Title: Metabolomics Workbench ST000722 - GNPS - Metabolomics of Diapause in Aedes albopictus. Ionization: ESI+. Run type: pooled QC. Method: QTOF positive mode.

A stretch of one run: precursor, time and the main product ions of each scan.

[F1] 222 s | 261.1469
98.9761; 100
99.9754; 37
139.9976; 49
140.9578; 39
158.9934; 52
159.0278; 10
160.0056; 21
160.0361; 84
160.0475; 31
261.1505; 54

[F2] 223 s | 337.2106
59.0626; 100
236.1400; 1
279.0958; 2
318.8983; 1
337.2123; 61

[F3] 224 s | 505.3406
59.0632; 13
89.0573; 1
89.0655; 1
102.0767; 1
115.0846; 1
115.0899; 3
133.0845; 5
134.0747; 2
149.0215; 1
177.1091; 5
197.2059; 2
199.1251; 4
362.2251; 5
392.2927; 2
470.3521; 7
496.8800; 21
503.2997; 6
505.3430; 100

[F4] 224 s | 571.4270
59.0674; 2
89.0559; 1
89.0645; 1
133.0854; 5
301.1465; 1
413.2782; 21
460.0280; 1
467.2488; 1
517.4598; 4
562.9062; 8
562.9258; 12
564.3599; 5
571.4274; 100

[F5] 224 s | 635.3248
163.1104; 4
215.1444; 1
219.1758; 4
223.0535; 1
241.1931; 1
245.0940; 1
271.2129; 3
279.1202; 2
305.0381; 1
335.1895; 1
361.0926; 3
467.1276; 5
467.1496; 1
523.2031; 15
575.1320; 1
579.2230; 1
579.2622; 18
591.2587; 1
635.3228; 100

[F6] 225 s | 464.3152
57.0702; 1
74.0977; 25
83.0482; 1
88.1130; 3
181.0275; 10
343.0366; 1
391.2899; 2
423.3017; 4
423.3246; 31
429.3613; 2
429.3854; 2
431.0779; 2
446.3821; 1
447.1070; 2
447.1497; 3
447.2848; 100
447.3513; 4
447.3876; 1
464.3150; 28

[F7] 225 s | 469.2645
309.2406; 1
309.2754; 1
309.2994; 3
327.2070; 1
336.3150; 3
337.3278; 2
362.3661; 1
409.2357; 1
409.2575; 3
409.2822; 1
452.3660; 2
452.4230; 2
469.2687; 100

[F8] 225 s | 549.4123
57.0721; 1
89.0607; 3
102.1267; 1
119.0846; 6
120.0917; 3
133.0610; 2
133.0843; 3
133.0970; 3
155.0945; 3
177.1093; 4
204.9790; 4
214.0932; 1
219.1753; 2
271.1269; 2
317.1064; 14
325.2237; 3
326.2168; 6
368.3434; 2
377.1019; 2
377.1248; 2
386.3436; 3
398.1916; 2
406.2617; 1
412.1603; 1
412.1947; 1
414.7654; 3
443.3576; 1
489.2542; 39
489.2901; 2
507.2585; 4
532.2738; 30
532.3544; 9
532.4060; 2
540.9011; 21
541.4056; 8
549.4152; 100

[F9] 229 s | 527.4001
59.0620; 3
89.0592; 3
133.0857; 6
137.1035; 2
155.0961; 2
177.1092; 4
221.1397; 2
265.1628; 1
301.1469; 2
341.3350; 2
359.2618; 3
369.2802; 1
384.2310; 3
385.3627; 2
392.7428; 3
414.2733; 2
442.8177; 1
453.1837; 2
463.2990; 1
464.3386; 3
467.2308; 2
467.3231; 2
473.4568; 2
478.3892; 1
503.3122; 4
509.3007; 2
509.3771; 2
509.4433; 3
510.3689; 3
510.4112; 1
510.4799; 2
518.8895; 27
518.9365; 2
519.3927; 3
525.7687; 2
527.3997; 100

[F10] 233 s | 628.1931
73.0480; 2
149.0448; 1
207.0325; 6
223.0623; 25
241.0740; 3
266.9977; 17
281.0509; 18
297.0822; 8
341.0177; 17
355.0701; 85
371.1006; 100
389.1125; 2
429.0887; 15
445.1191; 30
593.1577; 9
611.1709; 7
628.1936; 82

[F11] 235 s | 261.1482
98.9758; 100
99.9782; 31
133.0998; 3
140.0010; 43
141.0053; 7
141.0099; 52
147.1137; 10
158.9974; 39
159.0356; 30
160.0028; 37
160.0359; 38
200.0337; 12
200.0586; 8
201.0250; 4
201.0574; 34
201.0760; 8
203.0663; 28
226.1416; 17
226.1875; 57
230.1915; 17
244.1202; 9
244.1581; 13

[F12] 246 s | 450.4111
58.8940; 3
59.0620; 100
60.0553; 2
60.0652; 8
60.0815; 4
85.1019; 2
89.0578; 2
109.0994; 2
151.1191; 2
361.3570; 28
391.2654; 2
391.2844; 6
391.3073; 2
397.3443; 2
397.3696; 5
415.3643; 4
415.3959; 4
433.1433; 7
433.3947; 21

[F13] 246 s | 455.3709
59.0627; 1
301.1380; 3
302.1332; 2
397.2993; 2
412.9429; 1
413.2667; 14
414.2684; 98
438.3788; 1
455.3687; 100

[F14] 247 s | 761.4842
179.1062; 4
203.1425; 1
219.1739; 81
632.3315; 2
688.3922; 4
744.4557; 12
761.4835; 100

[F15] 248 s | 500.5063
88.0762; 7
88.1132; 82
192.9834; 1
210.9869; 1
227.1264; 4
309.2831; 1
309.2901; 1
311.2611; 2
337.2817; 2
360.3169; 1
374.9508; 1
374.9697; 2
401.3472; 1
405.3652; 2
405.3797; 2
413.2863; 2
415.2826; 2
419.3627; 2
433.3731; 1
433.4054; 3
447.3732; 1
451.3885; 2
465.1157; 1
465.2679; 1
465.2869; 5
465.3150; 2
465.3652; 2
465.3927; 4
482.3222; 1
482.4340; 3
483.2946; 1
483.3431; 2
483.3795; 5
483.4022; 1
483.4134; 1
500.5022; 100

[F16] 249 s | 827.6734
174.1283; 2
347.2501; 5
348.2534; 3
413.2638; 14
435.3829; 6
436.3838; 12
437.1923; 8
437.3956; 100

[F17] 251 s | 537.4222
59.0620; 13
88.1223; 1
119.0298; 1
121.0664; 1
135.1157; 1
153.0526; 1
161.0978; 1
237.1404; 1
281.0463; 1
310.9120; 1
342.0217; 1
417.2880; 2
436.3657; 2
457.3250; 1
477.2084; 3
477.3702; 3
479.3876; 1
496.2894; 4
504.0925; 2
519.3889; 2
520.1789; 1
520.3801; 1
520.4509; 1
535.6617; 2
537.4229; 100

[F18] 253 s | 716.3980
119.0840; 15
133.0803; 3
245.1009; 3
285.1672; 6
291.2278; 7
311.2582; 2
325.3321; 4
391.2796; 6
397.2179; 3
411.2084; 3
413.2114; 3
417.3690; 3
431.2256; 13
431.2469; 3
437.3775; 2
437.4066; 3
438.1967; 9
438.3946; 4
438.4240; 3
479.1956; 2
497.1889; 4
497.2157; 2
539.2882; 6
563.2770; 3
563.2982; 8
565.3029; 41
573.3812; 4
573.4122; 12
575.5040; 69
601.5025; 2
601.5212; 4
681.5009; 6
698.4769; 3
699.3755; 88
699.5471; 14
716.4001; 100

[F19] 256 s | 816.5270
59.0613; 11
88.1144; 18
89.0693; 13
89.0758; 31
133.0857; 15
184.0670; 17
184.0793; 16
219.1739; 15
413.2672; 20
425.3743; 30
426.2281; 24
426.3250; 14
426.3661; 10
519.4351; 15
519.4595; 15
545.4602; 50
573.4936; 100
575.4962; 16
575.5157; 28
631.4596; 51
631.5693; 39
637.3588; 17
657.4727; 8
687.3466; 9
745.4760; 14
756.4554; 14
756.4895; 9
756.5458; 14
756.5788; 18
758.4512; 9
758.4784; 18
780.5402; 9
798.5519; 60
799.6023; 23
799.6422; 9
813.9722; 14

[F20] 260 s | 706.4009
88.1134; 16
184.0718; 2
237.2158; 1
301.1430; 1
311.2617; 1
313.2746; 3
316.1799; 1
316.1929; 1
368.3310; 1
391.3011; 1
393.3209; 1
413.2623; 3
427.2792; 1
428.2875; 2
521.4573; 19
547.4734; 43
547.5163; 1
564.4656; 1
565.4556; 1
565.4847; 4
565.5720; 1
646.1009; 1
646.3892; 1
671.3835; 1
671.5417; 1
688.2565; 1
688.4946; 29
689.4674; 1
689.4925; 1
706.4026; 100

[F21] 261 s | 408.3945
57.0723; 1
71.0864; 3
113.1325; 4
121.0289; 1
149.0225; 100
167.0327; 16
261.1482; 4
279.1568; 12
391.2829; 69
408.3915; 2

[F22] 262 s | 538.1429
191.0011; 2
207.0308; 36
209.0123; 1
223.0626; 100
225.0428; 3
265.0222; 2
281.0489; 90
297.0798; 11
299.0627; 18
326.9616; 2
341.0290; 1
397.3707; 1
415.0382; 3
503.1111; 11
521.1204; 46
521.4370; 1
538.1443; 41

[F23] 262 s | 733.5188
174.1270; 1
347.2449; 2
387.2794; 56
545.3750; 2
560.4004; 100
574.4901; 2
715.5129; 1
718.4964; 4
733.5229; 48

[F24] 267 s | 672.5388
133.0831; 1
184.0654; 1
184.0763; 2
227.1253; 1
247.2052; 1
279.2336; 1
291.2235; 1
301.1374; 1
309.2446; 1
335.3350; 1
359.1922; 1
383.3260; 1
393.2990; 7
394.3010; 4
399.2337; 1
403.2316; 5
429.0952; 1
441.2978; 1
483.3595; 1
529.3757; 15
547.0239; 3
554.4153; 1
559.0527; 1
559.0794; 1
577.0735; 1
613.4246; 1
637.4424; 1
637.4715; 3
653.4034; 1
655.4055; 1
655.4271; 1
655.4456; 2
655.4995; 7
655.5260; 7
670.4390; 1
672.5356; 100

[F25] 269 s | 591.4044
119.0544; 1
137.0574; 24
217.0176; 11
312.3264; 2
313.3412; 5
533.3376; 5
533.3601; 3
557.3300; 3
557.3629; 3
574.3778; 100
574.4222; 3

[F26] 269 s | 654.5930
59.0660; 1
307.2080; 1
335.3460; 2
347.3011; 2
355.2121; 1
393.0860; 1
448.1849; 2
525.1832; 3
553.4307; 1
581.2233; 2
581.2495; 8
595.4772; 1
637.3074; 29
637.3604; 1
637.4493; 3
637.5101; 1
654.5913; 100

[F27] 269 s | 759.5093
177.1264; 8
184.0717; 39
185.0803; 7
203.1420; 3
219.1732; 46
266.9790; 6
413.2763; 3
479.4024; 3
480.4039; 6
480.4217; 4
481.4256; 6
574.4992; 1
600.4696; 1
600.5096; 10
618.4800; 1
618.5257; 1
686.4197; 2
741.5389; 16
742.4376; 7
742.4696; 4
742.4957; 8
757.1435; 7
759.5206; 100

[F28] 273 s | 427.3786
95.0891; 3
105.0316; 5
137.1324; 5
139.0339; 4
164.9840; 32
178.9993; 100
180.9836; 6
192.9773; 8
194.9946; 25
247.0630; 27
247.0843; 5
355.2151; 11
392.3871; 14
409.3714; 22
409.4109; 42
409.4517; 6
410.3747; 12
410.4055; 22

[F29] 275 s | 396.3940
59.0634; 82
101.0587; 1
109.0998; 2
118.0859; 2
118.1170; 2
118.1285; 1
123.0828; 1
277.0886; 2
283.1654; 2
295.1857; 2
295.2064; 3
338.3511; 6
379.3013; 3
379.3211; 9
379.3563; 3
379.3783; 6
396.3922; 100

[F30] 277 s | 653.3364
59.0626; 1
174.1281; 1
177.0445; 2
177.0539; 1
219.1760; 2
297.1313; 2
301.1408; 1
347.2486; 5
353.1750; 2
401.2145; 1
447.1591; 8
447.1809; 7
595.4461; 8
618.4445; 3
618.4582; 5
618.4840; 3
622.2889; 1
622.3241; 1
636.4131; 6
636.4850; 3
653.3365; 100

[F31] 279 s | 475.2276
117.0084; 1
147.0192; 6
147.1153; 2
148.0242; 4
148.1212; 2
149.0221; 2
160.0224; 1
165.0278; 3
166.0357; 1
210.9908; 3
211.9918; 2
229.0035; 2
230.0107; 2
231.0064; 2
243.1670; 1
271.2079; 2
279.1108; 3
305.0381; 2
306.0322; 2
307.0371; 4
335.1810; 6
361.0981; 5
362.0996; 5
363.0984; 6
363.1952; 1
363.2096; 1
417.1558; 9
417.8375; 1
418.1582; 30
419.1646; 100
419.2672; 2
422.3959; 2
439.4153; 1
440.4144; 10
458.4222; 5
475.2244; 58

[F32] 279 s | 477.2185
57.0724; 1
59.0611; 2
147.0196; 1
147.1160; 2
159.0785; 2
193.0392; 2
197.1290; 1
205.0398; 2
213.1624; 4
215.1414; 10
223.0502; 16
241.0603; 1
243.1734; 4
271.2037; 17
277.1362; 1
279.1127; 26
281.1270; 1
287.0261; 1
297.1251; 2
305.0332; 15
335.1757; 52
361.0970; 37
417.1580; 100
477.2170; 6

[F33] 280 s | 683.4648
59.0614; 5
271.2007; 1
335.1778; 2
336.1798; 2
454.1145; 2
455.1254; 2
509.1874; 3
510.1814; 5
510.2112; 2
511.1977; 9
566.2455; 4
567.2516; 10
621.3026; 3
622.3088; 11
622.3466; 2
623.3172; 73
624.3382; 1
630.2656; 1
643.2677; 1
643.2915; 2
666.3344; 1
679.3641; 1
683.4600; 100

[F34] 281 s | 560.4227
88.1108; 23
174.1261; 1
387.2733; 10
387.2908; 13
477.0262; 3
525.2625; 3
525.4128; 17
543.1763; 5
543.3917; 6
560.4203; 100

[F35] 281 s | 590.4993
57.0741; 4
69.0729; 3
71.0883; 1
85.1045; 2
89.0591; 2
97.0284; 7
111.1143; 3
115.0364; 6
125.1340; 6
139.1439; 4
141.1610; 2
157.0463; 1
175.0576; 48
181.1949; 3
183.2048; 6
335.2711; 1
379.3991; 2
381.4100; 100
383.3351; 2
397.4030; 5
399.4130; 47
420.2424; 2
433.1665; 5
447.2589; 2
537.4317; 4
555.3405; 3
555.4489; 10
555.4659; 17
555.4885; 8
573.3707; 8
573.3865; 4
573.4047; 6
573.4661; 88
588.5392; 1
590.4935; 32

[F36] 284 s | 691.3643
71.0615; 18
184.0718; 11
185.0796; 4
186.0840; 3
282.2773; 2
283.2887; 1
301.1417; 1
309.3105; 1
351.1991; 1
413.2537; 1
413.2669; 3
549.4863; 1
550.4849; 7
550.5228; 4
576.5187; 3
593.5497; 1
640.7914; 1
673.4976; 1
689.1602; 2
691.3632; 100

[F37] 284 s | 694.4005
74.0981; 10
453.1222; 1
509.1907; 3
565.2482; 2
579.5345; 11
621.3072; 26
622.3082; 1
676.5045; 1
694.3979; 100

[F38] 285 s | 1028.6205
335.1731; 2
391.2857; 2
509.1853; 6
565.2471; 8
621.3098; 100
638.3375; 31
1028.6206; 13

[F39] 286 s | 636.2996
184.0845; 4
337.1668; 13
493.4268; 5
495.4037; 13
495.4230; 9
495.4372; 71
509.1578; 9
509.1817; 3
509.1982; 23
565.2454; 46
601.4879; 20
618.4284; 10
619.2792; 22
619.3008; 100
619.4010; 3
621.2859; 30
621.3167; 80
621.3609; 17

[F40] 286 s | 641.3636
223.0503; 1
224.0551; 1
272.2085; 1
273.2118; 1
279.1125; 1
280.1176; 2
281.1203; 1
336.1802; 2
337.1832; 2
338.1855; 1
454.1250; 1
455.1277; 3
456.1291; 3
510.1851; 3
511.1911; 11
512.1934; 15
567.2550; 5
568.2572; 15
623.3127; 7
624.3190; 100
